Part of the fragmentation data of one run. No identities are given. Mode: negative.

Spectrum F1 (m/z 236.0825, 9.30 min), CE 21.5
mass  norm. int.
178.040  100
176.024  76
103.919  35
91.930  26
174.008  24
236.085  21
108.873  14
194.035  12
104.949  10
55.084  10

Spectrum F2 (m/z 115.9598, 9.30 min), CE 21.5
mass  norm. int.
99.924  100
70.239  17

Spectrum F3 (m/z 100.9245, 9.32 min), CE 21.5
mass  norm. int.
100.925  100
69.727  8
69.731  5

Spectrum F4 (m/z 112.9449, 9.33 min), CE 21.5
mass  norm. int.
68.994  100

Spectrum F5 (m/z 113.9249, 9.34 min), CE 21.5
mass  norm. int.
113.925  100
68.994  32
69.998  28
97.930  11
71.060  4
71.063  2

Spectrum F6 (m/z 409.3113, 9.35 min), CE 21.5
mass  norm. int.
409.311  100
70.672  3
152.994  1
365.344  1

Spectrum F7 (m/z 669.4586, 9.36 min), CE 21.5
mass  norm. int.
669.458  100
527.395  10
499.364  9
403.198  9
125.096  7
513.381  5
431.265  5
197.117  4
159.065  3
283.262  3
385.186  3
173.081  3
330.969  3
387.835  3
304.296  2
380.934  2

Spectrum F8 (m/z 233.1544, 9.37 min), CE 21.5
mass  norm. int.
233.154  100
83.049  1
188.942  1
112.049  1

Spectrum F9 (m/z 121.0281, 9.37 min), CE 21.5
mass  norm. int.
121.028  100
94.028  4
98.030  2
51.956  2
55.053  2
53.027  2

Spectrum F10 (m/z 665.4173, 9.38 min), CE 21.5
mass  norm. int.
665.416  100
73.937  6
219.079  6
539.995  3
489.254  2
308.903  2

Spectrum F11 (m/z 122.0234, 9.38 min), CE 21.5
mass  norm. int.
122.023  100
94.028  37
84.082  7

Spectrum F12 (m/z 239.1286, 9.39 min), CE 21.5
mass  norm. int.
195.138  100
223.028  25
239.129  23
125.072  6
112.984  6

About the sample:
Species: Solanum lycopersicum
Instrument: Thermo Q Exactive Plus Orbitrap
Preparation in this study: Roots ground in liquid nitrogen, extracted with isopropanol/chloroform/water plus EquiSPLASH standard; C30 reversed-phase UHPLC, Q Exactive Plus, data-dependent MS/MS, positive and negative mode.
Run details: strain: Moneymaker; extract: isopropanol/chloroform/methanol lipid extraction; method: C30 reversed phase, negative mode; treatment: hypoxia (48 h waterlogging); material: roots
Title: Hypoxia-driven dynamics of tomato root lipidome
